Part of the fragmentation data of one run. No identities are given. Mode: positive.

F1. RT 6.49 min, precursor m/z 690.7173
583.321[329] 440.249[204] 406.193[207] 245.115[1000] 229.155[775] 227.068[386] 212.105[215] 191.129[184]
177.112[188] 133.085[289]

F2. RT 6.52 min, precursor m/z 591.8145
366.168[246] 345.182[204] 337.222[206] 230.114[1000] 229.156[135] 213.086[123] 182.116[120] 177.114[185]
154.122[130] 133.086[230]

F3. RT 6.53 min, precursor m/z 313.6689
301.127[125] 274.137[138] 273.135[1000] 255.121[50] 207.056[57] 206.056[314] 205.071[68] 178.062[59]
117.076[41] 116.071[145]

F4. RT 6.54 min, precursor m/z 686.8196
440.253[214] 245.115[118] 230.160[115] 230.115[98] 229.154[1000] 215.140[83] 212.101[126] 177.114[140]
147.101[90] 133.086[235]

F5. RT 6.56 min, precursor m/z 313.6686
301.131[100] 274.137[227] 273.133[1000] 231.085[38] 207.056[58] 206.057[395] 188.044[33] 178.062[96]
156.101[55] 116.072[156]

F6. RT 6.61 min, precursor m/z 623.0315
623.032[995] 558.017[315] 541.008[130] 540.006[1000] 477.990[340] 475.994[187] 455.987[187] 415.973[132]
393.971[193] 273.135[159]

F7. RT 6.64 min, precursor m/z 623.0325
623.031[987] 558.017[312] 541.009[123] 540.007[1000] 477.989[432] 475.992[255] 455.986[200] 415.974[129]
413.977[173] 393.969[218]

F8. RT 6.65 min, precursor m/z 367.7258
295.201[501] 267.207[312] 244.130[205] 227.105[119] 182.118[851] 169.134[142] 155.128[82] 154.123[1000]
147.077[199] 130.048[73]

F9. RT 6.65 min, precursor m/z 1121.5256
1121.528[1000] 1105.507[61] 1104.496[81] 1007.479[39] 926.486[35] 595.327[77] 594.330[103] 366.221[34]
365.225[52] 229.153[52]

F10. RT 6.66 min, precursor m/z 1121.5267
1121.527[1000] 1105.507[64] 1104.501[99] 781.462[57] 594.322[80] 583.319[41] 440.248[48] 365.218[118]
337.222[62] 245.111[45]

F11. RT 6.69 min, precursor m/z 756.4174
490.159[716] 344.181[1000] 284.162[422] 264.102[454] 247.076[581] 244.092[383] 201.124[488] 177.112[666]
176.038[786] 133.086[919]

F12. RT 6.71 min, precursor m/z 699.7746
473.277[385] 279.181[134] 245.115[194] 244.130[162] 229.155[456] 221.138[169] 191.128[283] 177.111[627]
175.099[153] 133.086[1000]

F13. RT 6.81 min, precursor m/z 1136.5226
1136.524[986] 1038.549[228] 924.417[332] 923.413[1000] 826.435[205] 825.437[448] 709.390[277] 610.318[191]
496.278[220] 397.208[549]

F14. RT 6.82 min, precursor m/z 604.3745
244.127[131] 221.136[145] 195.113[126] 191.127[153] 177.112[655] 175.116[131] 147.100[126] 133.085[1000]
124.078[136] 102.068[185]

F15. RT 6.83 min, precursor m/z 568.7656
496.277[140] 397.207[434] 369.213[214] 312.155[335] 284.124[740] 214.119[249] 201.123[417] 186.124[1000]
169.096[156] 141.102[138]

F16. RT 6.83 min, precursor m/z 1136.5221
1136.521[1000] 1038.553[266] 924.412[583] 923.411[917] 825.438[569] 709.390[294] 610.323[232] 496.274[347]
397.209[477] 284.123[286]

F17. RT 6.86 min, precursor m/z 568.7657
496.274[175] 397.208[375] 369.214[200] 312.155[278] 285.128[120] 284.124[691] 214.118[184] 201.124[328]
186.124[1000] 169.097[147]

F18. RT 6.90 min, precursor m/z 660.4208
267.133[317] 246.117[98] 245.113[1000] 244.130[60] 221.140[69] 191.127[52] 177.112[189] 147.100[53]
146.094[46] 133.086[345]

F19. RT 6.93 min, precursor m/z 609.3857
308.139[298] 281.149[208] 280.144[1000] 191.128[195] 177.112[490] 147.101[146] 146.094[168] 133.087[718]
131.089[166] 109.075[130]

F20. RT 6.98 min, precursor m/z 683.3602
355.185[113] 327.193[49] 244.130[35] 231.117[83] 230.114[1000] 213.087[115] 191.128[35] 177.112[60]
133.086[95] 129.093[33]

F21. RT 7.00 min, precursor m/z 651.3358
440.247[149] 309.143[157] 244.128[276] 230.158[136] 229.154[1000] 212.103[603] 184.106[116] 177.112[121]
167.081[99] 133.086[243]

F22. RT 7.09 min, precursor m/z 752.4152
474.164[855] 456.151[340] 359.138[293] 248.107[372] 244.093[439] 231.080[1000] 229.119[387] 201.123[654]
177.111[513] 133.086[691]

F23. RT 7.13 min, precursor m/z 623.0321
623.031[1000] 558.016[328] 541.010[111] 540.006[944] 477.990[349] 475.994[188] 455.988[168] 415.972[112]
413.974[115] 393.973[173]

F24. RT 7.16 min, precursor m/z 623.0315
623.032[996] 558.017[286] 541.009[113] 540.006[1000] 477.989[357] 475.994[220] 455.987[176] 415.974[120]
413.975[134] 393.971[219]

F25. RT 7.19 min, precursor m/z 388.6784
383.188[67] 366.168[61] 340.144[98] 225.122[194] 211.146[88] 203.102[1000] 198.131[83] 197.129[995]
159.078[203] 136.075[383]

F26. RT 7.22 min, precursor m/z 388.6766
340.151[140] 294.142[87] 225.123[308] 223.143[74] 204.103[69] 203.102[1000] 197.127[765] 185.092[64]
159.075[240] 136.075[561]

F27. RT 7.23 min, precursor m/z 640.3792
361.195[346] 360.192[1000] 263.138[827] 253.190[130] 191.128[127] 182.119[245] 177.111[264] 154.121[284]
147.101[126] 133.086[389]

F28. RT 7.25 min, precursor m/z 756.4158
490.162[429] 474.162[499] 286.141[352] 231.081[1000] 229.118[334] 201.124[511] 191.129[405] 177.112[649]
176.038[378] 133.085[536]

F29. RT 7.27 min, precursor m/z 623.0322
623.031[943] 558.017[333] 541.009[101] 540.005[1000] 477.988[390] 475.993[227] 455.987[186] 415.971[127]
413.977[142] 393.972[179]

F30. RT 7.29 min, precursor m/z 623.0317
623.031[995] 558.017[362] 540.006[1000] 477.990[424] 475.993[257] 455.986[218] 415.973[173] 413.975[152]
393.969[253] 331.955[126]

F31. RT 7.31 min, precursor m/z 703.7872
486.256[247] 244.128[247] 235.153[306] 221.090[305] 193.098[256] 191.128[296] 177.112[783] 173.116[313]
147.104[349] 133.086[1000]

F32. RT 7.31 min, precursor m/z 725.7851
245.132[176] 244.126[188] 235.151[160] 229.155[313] 191.127[217] 177.114[662] 161.116[159] 147.103[323]
133.086[1000] 129.093[170]

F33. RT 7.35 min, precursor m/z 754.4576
474.277[239] 473.275[1000] 376.222[163] 281.185[116] 253.191[92] 245.128[65] 231.080[92] 201.123[83]
182.117[159] 154.123[155]

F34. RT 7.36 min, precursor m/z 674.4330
473.281[132] 229.155[143] 191.127[193] 177.113[403] 173.116[171] 147.103[376] 133.086[1000] 129.092[233]
103.075[149] 101.062[175]

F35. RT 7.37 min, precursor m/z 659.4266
657.290[220] 230.110[231] 229.154[263] 199.093[227] 191.128[400] 183.152[250] 177.113[652] 147.101[333]
133.086[1000] 129.094[305]

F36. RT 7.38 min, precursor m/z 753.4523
474.279[335] 473.275[1000] 376.223[256] 281.188[126] 253.191[147] 245.127[105] 231.082[135] 201.123[112]
182.118[133] 154.122[176]

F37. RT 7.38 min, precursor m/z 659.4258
235.155[196] 230.110[152] 229.153[154] 221.139[141] 199.092[148] 191.127[238] 177.111[350] 147.099[154]
133.086[1000] 129.090[224]

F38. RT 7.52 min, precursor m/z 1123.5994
780.427[319] 653.374[325] 652.368[715] 583.321[349] 540.289[304] 539.283[1000] 511.289[300] 392.219[431]
344.181[727] 295.166[448]

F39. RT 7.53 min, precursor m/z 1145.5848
1145.582[1000] 827.440[52] 596.227[57] 583.325[118] 472.230[57] 466.251[53] 376.184[96] 360.192[55]
245.114[65] 147.106[86]

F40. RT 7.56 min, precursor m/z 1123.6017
780.427[413] 653.374[353] 652.367[778] 583.321[750] 540.287[376] 539.286[1000] 511.290[439] 392.220[559]
344.182[933] 295.168[512]

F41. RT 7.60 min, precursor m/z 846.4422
438.201[42] 437.193[1000] 416.215[60] 415.210[308] 281.138[123] 244.129[32] 229.151[43] 135.081[138]
120.091[45] 119.085[281]

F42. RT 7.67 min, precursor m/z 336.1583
265.087[63] 241.173[67] 234.148[78] 160.069[65] 144.085[78] 138.049[135] 136.053[1000] 125.116[66]
124.111[369] 120.084[205]

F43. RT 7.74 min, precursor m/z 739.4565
459.225[156] 365.216[110] 361.159[126] 360.159[672] 332.162[505] 272.161[138] 247.075[1000] 219.079[185]
176.039[377] 129.102[139]

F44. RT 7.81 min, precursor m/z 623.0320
623.032[957] 558.018[352] 541.011[147] 540.006[1000] 477.990[368] 475.994[214] 455.987[217] 415.974[155]
393.971[269] 331.955[149]

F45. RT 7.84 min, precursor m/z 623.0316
623.032[1000] 558.017[324] 540.006[994] 477.990[379] 475.993[196] 455.987[223] 415.973[141] 413.977[131]
393.972[222] 331.952[88]

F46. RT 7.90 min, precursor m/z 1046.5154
1046.516[1000] 828.427[127] 758.386[96] 583.318[91] 344.170[83] 274.096[75] 245.110[251] 227.100[114]
200.141[121] 197.124[89]

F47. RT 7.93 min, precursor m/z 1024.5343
652.371[629] 583.329[456] 540.297[198] 539.285[1000] 392.216[619] 373.174[207] 355.162[230] 314.188[193]
295.165[700] 245.113[719]

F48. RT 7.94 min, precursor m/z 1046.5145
1046.515[1000] 827.426[68] 530.243[61] 440.254[52] 356.147[46] 344.181[66] 245.117[103] 244.120[50]
227.101[62] 211.158[45]

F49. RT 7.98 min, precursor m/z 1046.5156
1046.517[1000] 849.398[43] 827.427[46] 583.334[56] 373.180[34] 245.113[54] 211.147[41] 199.110[48]
187.107[40] 186.076[48]

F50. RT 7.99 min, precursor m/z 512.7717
393.219[147] 392.220[136] 358.212[164] 295.165[383] 283.131[137] 245.118[1000] 227.097[139] 217.133[207]
199.139[153] 101.071[141]

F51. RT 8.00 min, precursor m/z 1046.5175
1046.516[1000] 496.300[22] 472.295[34] 395.149[28] 326.204[40] 295.178[23] 245.110[125] 227.107[26]
183.149[29] 180.029[24]

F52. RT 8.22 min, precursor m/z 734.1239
478.301[176] 443.231[145] 345.167[266] 344.164[1000] 316.169[478] 254.152[139] 231.081[254] 229.156[129]
157.133[171] 129.102[237]

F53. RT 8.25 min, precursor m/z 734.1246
443.231[339] 365.215[303] 345.168[202] 344.164[1000] 316.170[660] 254.152[173] 231.080[387] 218.151[301]
185.164[206] 129.104[266]

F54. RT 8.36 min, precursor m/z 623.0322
623.032[1000] 558.017[341] 541.009[126] 540.006[996] 477.990[393] 475.994[213] 455.986[191] 413.977[143]
393.968[192] 331.953[138]

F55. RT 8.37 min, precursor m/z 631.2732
368.350[92] 328.165[93] 258.109[242] 241.082[118] 231.109[65] 230.097[132] 229.098[1000] 184.077[273]
183.091[80] 147.079[66]

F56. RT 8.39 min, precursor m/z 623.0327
623.031[938] 558.016[303] 541.008[121] 540.006[1000] 477.988[422] 475.994[224] 455.987[155] 415.972[133]
413.977[154] 393.971[209]

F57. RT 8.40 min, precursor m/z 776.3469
474.280[241] 473.277[638] 411.185[608] 383.200[215] 366.168[233] 225.125[152] 203.102[1000] 197.131[147]
159.075[139] 136.074[165]

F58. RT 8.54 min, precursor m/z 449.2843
433.207[401] 414.315[502] 339.267[1000] 229.156[559] 227.106[518] 201.168[490] 192.078[433] 190.152[579]
173.136[429] 161.136[405]

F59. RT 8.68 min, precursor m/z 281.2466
251.076[61] 233.067[75] 219.057[136] 196.060[140] 172.085[71] 151.072[61] 150.026[127] 149.024[1000]
134.078[62] 127.077[55]

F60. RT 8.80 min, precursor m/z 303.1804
238.099[50] 237.098[177] 222.995[50] 221.102[50] 191.142[51] 172.013[102] 171.015[1000] 156.999[91]
155.019[321] 121.013[83]

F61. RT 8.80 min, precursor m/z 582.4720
558.024[68] 370.351[69] 369.359[269] 368.354[1000] 311.296[235] 296.149[48] 244.141[52] 123.117[161]
115.038[53] 102.090[68]

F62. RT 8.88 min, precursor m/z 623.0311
623.031[891] 558.016[343] 540.006[1000] 477.991[370] 475.996[232] 455.989[170] 415.973[140] 413.977[129]
393.972[231] 331.953[151]

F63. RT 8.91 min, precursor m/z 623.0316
623.032[900] 558.017[307] 541.008[109] 540.007[1000] 477.989[337] 475.994[224] 455.987[216] 415.970[143]
413.979[120] 393.971[187]

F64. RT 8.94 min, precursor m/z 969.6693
969.669[1000] 566.214[47] 542.285[48] 273.150[54] 245.119[78] 229.147[80] 226.158[46] 159.026[76]
140.067[52] 118.094[52]

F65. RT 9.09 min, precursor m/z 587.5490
587.547[1000] 585.269[99] 558.019[293] 476.000[81] 415.199[99] 263.153[113] 191.967[75] 185.077[79]
184.076[110] 170.062[131]

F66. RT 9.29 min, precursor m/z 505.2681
462.288[65] 444.349[39] 218.132[89] 162.065[60] 138.049[325] 137.060[61] 136.053[1000] 125.116[41]
124.112[174] 123.118[39]

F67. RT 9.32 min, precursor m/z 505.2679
487.303[55] 486.306[72] 485.309[78] 463.292[48] 462.269[61] 461.282[60] 138.049[219] 136.051[1000]
124.111[181] 123.113[47]

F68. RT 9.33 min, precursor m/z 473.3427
473.346[1000] 432.200[55] 307.109[57] 291.134[47] 265.115[105] 229.161[47] 209.115[60] 194.080[51]
123.119[103] 95.089[50]

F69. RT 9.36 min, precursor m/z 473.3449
473.346[1000] 471.182[73] 363.173[116] 299.254[75] 280.143[124] 241.118[83] 215.099[83] 211.096[72]
124.122[82] 109.100[77]

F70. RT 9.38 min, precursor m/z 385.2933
385.291[1000] 383.163[57] 369.120[42] 368.225[46] 283.268[74] 250.133[47] 163.151[44] 149.099[55]
127.097[43] 123.115[43]

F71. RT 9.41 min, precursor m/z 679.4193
679.419[1000] 677.485[56] 677.396[26] 581.235[32] 308.140[45] 299.313[26] 281.294[23] 280.143[29]
245.118[25] 229.123[29]

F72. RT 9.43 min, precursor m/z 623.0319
623.033[974] 558.017[321] 541.010[137] 540.006[1000] 477.990[398] 475.995[233] 455.987[228] 415.974[151]
413.977[131] 393.971[227]

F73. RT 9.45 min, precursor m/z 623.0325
623.032[1000] 558.016[336] 540.006[945] 477.988[401] 475.994[215] 455.987[213] 415.973[132] 413.976[145]
393.970[220] 331.954[118]

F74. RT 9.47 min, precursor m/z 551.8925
550.310[710] 549.298[1000] 324.135[539] 321.239[508] 313.281[523] 263.126[808] 211.104[555] 132.102[565]
120.085[555] 119.084[575]

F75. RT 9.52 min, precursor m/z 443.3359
443.333[1000] 441.330[74] 310.116[118] 292.107[54] 281.127[47] 266.129[256] 225.045[53] 213.068[48]
176.063[50] 132.102[72]

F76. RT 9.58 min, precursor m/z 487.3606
487.360[1000] 450.340[27] 444.351[119] 444.198[29] 355.251[25] 249.154[25] 187.107[26] 181.163[24]
171.068[29] 170.061[142]

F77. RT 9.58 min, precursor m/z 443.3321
443.334[1000] 342.180[25] 311.123[46] 310.123[106] 292.120[35] 214.072[28] 197.090[26] 185.071[27]
125.062[28] 105.068[25]

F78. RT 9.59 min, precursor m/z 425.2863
425.287[1000] 423.238[35] 325.328[57] 324.323[217] 261.158[23] 251.134[27] 247.010[28] 233.000[52]
214.981[25] 136.076[33]

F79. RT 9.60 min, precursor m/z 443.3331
443.334[1000] 441.256[28] 425.155[32] 380.219[38] 310.117[103] 266.125[35] 246.131[26] 213.065[54]
185.074[55] 120.085[51]

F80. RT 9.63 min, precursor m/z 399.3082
399.309[1000] 397.290[40] 337.235[62] 336.226[145] 292.179[61] 291.169[134] 285.065[45] 224.076[40]
178.126[47] 131.048[39]

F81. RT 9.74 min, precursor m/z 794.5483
664.454[194] 663.454[554] 608.395[449] 607.390[1000] 552.331[342] 551.329[873] 496.268[226] 495.266[680]
439.203[102] 132.102[203]

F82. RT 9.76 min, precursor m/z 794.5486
665.459[138] 664.457[259] 663.451[526] 608.393[409] 607.390[754] 552.331[376] 551.330[1000] 496.269[245]
495.267[614] 132.103[208]

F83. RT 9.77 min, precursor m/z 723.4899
686.437[257] 685.435[1000] 663.454[159] 608.393[129] 607.390[311] 552.332[135] 551.328[391] 496.268[145]
495.266[391] 439.204[78]

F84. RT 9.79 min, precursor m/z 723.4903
686.438[236] 685.434[1000] 664.458[78] 663.453[152] 608.395[134] 607.390[311] 552.334[148] 551.328[417]
496.270[144] 495.265[406]

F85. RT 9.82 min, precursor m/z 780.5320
664.456[281] 663.454[595] 608.394[508] 607.391[1000] 552.332[478] 551.326[821] 497.275[131] 496.268[311]
495.267[907] 118.085[141]

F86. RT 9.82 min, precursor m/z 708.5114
664.446[197] 663.456[316] 608.394[334] 607.388[789] 552.329[277] 551.328[909] 496.269[290] 495.265[1000]
439.201[197] 244.129[166]

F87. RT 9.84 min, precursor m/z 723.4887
686.438[251] 685.435[1000] 663.453[194] 608.394[159] 607.390[359] 552.331[182] 551.328[512] 496.268[176]
495.265[520] 439.203[104]

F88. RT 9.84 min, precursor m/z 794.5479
664.453[314] 663.452[653] 608.393[342] 607.391[782] 552.331[352] 551.328[1000] 496.270[259] 495.265[780]
439.202[106] 132.102[177]

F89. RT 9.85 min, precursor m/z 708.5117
664.457[211] 663.458[337] 609.391[109] 608.391[284] 607.389[738] 552.332[415] 551.325[1000] 496.270[307]
495.265[925] 439.202[214]

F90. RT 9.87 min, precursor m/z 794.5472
664.455[271] 663.453[599] 608.394[409] 607.390[1000] 552.330[332] 551.328[995] 496.267[230] 495.266[771]
439.202[124] 132.102[172]

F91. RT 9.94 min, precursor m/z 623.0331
623.031[928] 558.017[312] 540.006[1000] 477.988[382] 475.993[246] 455.988[181] 415.972[120] 413.977[160]
393.970[218] 331.956[116]

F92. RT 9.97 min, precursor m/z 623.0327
623.033[1000] 558.018[361] 540.007[942] 477.990[421] 475.994[245] 455.988[188] 415.974[153] 413.977[133]
393.972[236] 331.955[140]

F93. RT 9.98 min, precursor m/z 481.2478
481.249[1000] 479.255[81] 435.216[32] 426.202[53] 425.182[97] 350.173[53] 309.121[41] 275.080[102]
235.145[35] 227.081[32]

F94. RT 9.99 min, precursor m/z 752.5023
686.431[144] 664.458[179] 663.455[458] 608.393[341] 607.389[988] 552.334[408] 551.328[1000] 496.265[468]
495.266[952] 439.204[363]

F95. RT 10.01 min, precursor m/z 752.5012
685.433[146] 664.460[339] 663.453[547] 608.390[504] 607.390[719] 552.326[424] 551.327[1000] 496.270[269]
495.264[965] 439.203[203]

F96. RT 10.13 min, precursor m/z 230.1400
230.138[305] 186.107[72] 184.092[93] 183.092[1000] 172.088[103] 149.070[97] 148.087[334] 135.095[61]
112.115[64] 108.058[71]

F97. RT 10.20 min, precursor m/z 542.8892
540.529[343] 527.346[164] 429.278[266] 411.271[183] 353.224[161] 295.194[174] 273.211[201] 215.163[264]
157.122[1000] 115.078[256]

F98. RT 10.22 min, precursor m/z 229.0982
229.097[104] 188.080[79] 184.094[191] 183.093[1000] 172.082[85] 160.085[82] 149.080[193] 148.086[443]
142.066[91] 124.089[107]

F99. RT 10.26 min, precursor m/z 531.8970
515.328[403] 460.267[140] 459.263[919] 429.286[149] 404.206[221] 403.203[1000] 371.238[190] 347.138[308]
215.139[137] 157.125[280]

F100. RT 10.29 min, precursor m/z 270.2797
270.278[1000] 226.147[292] 225.159[842] 224.126[172] 210.115[155] 169.084[295] 168.101[208] 167.116[177]
148.087[231] 98.058[145]

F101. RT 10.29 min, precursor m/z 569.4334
569.432[553] 364.270[183] 363.269[1000] 310.309[149] 307.210[227] 283.284[155] 282.284[136] 251.144[281]
219.175[327] 157.102[405]

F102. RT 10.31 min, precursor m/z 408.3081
266.173[311] 251.177[67] 250.177[1000] 248.164[112] 206.154[174] 192.136[179] 178.121[371] 171.014[67]
164.104[305] 150.088[64]

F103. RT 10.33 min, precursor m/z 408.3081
266.173[310] 251.181[120] 250.178[1000] 248.161[123] 221.175[100] 206.151[128] 192.135[80] 178.121[221]
164.105[188] 150.089[73]

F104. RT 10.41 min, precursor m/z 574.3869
574.388[1000] 527.335[46] 487.315[44] 429.283[54] 411.270[52] 295.185[48] 233.174[46] 229.149[73]
177.121[50] 157.122[203]

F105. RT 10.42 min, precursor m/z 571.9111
569.573[245] 568.567[247] 429.279[220] 371.242[327] 331.248[273] 284.300[248] 273.206[205] 157.123[1000]
132.103[206] 115.077[189]

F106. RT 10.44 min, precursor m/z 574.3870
574.388[1000] 572.043[25] 487.326[23] 430.291[24] 417.223[26] 411.277[22] 389.250[23] 371.243[49]
215.167[53] 157.125[126]

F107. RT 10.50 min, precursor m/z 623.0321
623.033[1000] 558.016[340] 540.006[964] 477.990[402] 475.993[202] 455.987[190] 415.973[143] 413.977[133]
393.971[189] 331.954[125]

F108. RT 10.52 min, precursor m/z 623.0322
623.031[906] 558.015[321] 541.011[118] 540.006[1000] 477.990[419] 475.993[234] 455.988[219] 415.973[161]
413.977[152] 393.970[239]

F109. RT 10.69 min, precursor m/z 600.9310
585.410[126] 429.282[142] 411.277[118] 371.241[128] 295.189[105] 233.171[98] 215.161[387] 158.130[170]
157.122[1000] 115.074[157]

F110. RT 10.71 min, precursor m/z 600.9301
505.337[109] 429.281[180] 371.242[110] 353.232[121] 295.188[110] 215.165[302] 175.131[126] 158.123[114]
157.123[1000] 115.075[159]

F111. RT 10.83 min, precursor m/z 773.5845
773.581[1000] 509.341[72] 363.075[58] 299.062[65] 291.175[85] 245.141[63] 220.178[167] 219.176[676]
211.142[90] 132.098[59]

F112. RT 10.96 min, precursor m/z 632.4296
632.428[1000] 545.368[66] 429.284[129] 371.240[101] 313.199[61] 273.204[69] 215.162[96] 158.123[51]
157.123[370] 115.081[56]

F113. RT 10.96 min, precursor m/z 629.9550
527.356[114] 429.288[229] 425.131[107] 371.238[232] 273.208[153] 233.172[157] 215.168[421] 158.125[127]
157.124[1000] 115.075[382]

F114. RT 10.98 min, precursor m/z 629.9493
429.285[177] 353.227[146] 295.190[153] 273.205[376] 215.164[522] 206.136[177] 158.127[316] 157.121[1000]
117.094[200] 115.077[229]

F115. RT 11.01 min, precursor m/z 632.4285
632.428[1000] 487.323[19] 371.240[27] 353.225[23] 215.162[53] 206.137[17] 177.119[30] 158.124[16]
157.121[135] 115.075[22]

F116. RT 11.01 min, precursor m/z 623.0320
623.032[992] 558.014[353] 541.008[141] 540.008[1000] 477.990[403] 475.993[259] 455.988[215] 415.972[134]
413.975[161] 393.971[236]

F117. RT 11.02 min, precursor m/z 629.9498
487.321[102] 429.281[181] 372.235[103] 371.240[219] 273.204[174] 233.177[232] 215.163[292] 177.120[131]
157.122[1000] 115.076[236]

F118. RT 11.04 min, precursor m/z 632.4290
632.428[1000] 527.356[15] 487.321[21] 430.282[17] 429.283[23] 371.235[25] 233.175[26] 215.164[31]
206.142[32] 157.122[108]

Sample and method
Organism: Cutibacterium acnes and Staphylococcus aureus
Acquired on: maXis
Study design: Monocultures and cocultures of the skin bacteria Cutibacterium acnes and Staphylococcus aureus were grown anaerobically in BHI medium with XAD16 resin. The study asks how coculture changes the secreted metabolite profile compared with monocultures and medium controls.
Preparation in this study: XAD16 resin extracted with methanol, freeze-dried and resuspended; UPLC (Kinetex C18 50x2.1 mm) with maXis Q-TOF, ESI positive, MS/MS.
Strain: KPA171202 and JE2
Extract: methanol-water (4:1)
Setting: anaerobic
Medium: BHI with XAD16
Method: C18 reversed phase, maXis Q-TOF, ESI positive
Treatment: coculture
Material: culture XAD16 extract
Dataset: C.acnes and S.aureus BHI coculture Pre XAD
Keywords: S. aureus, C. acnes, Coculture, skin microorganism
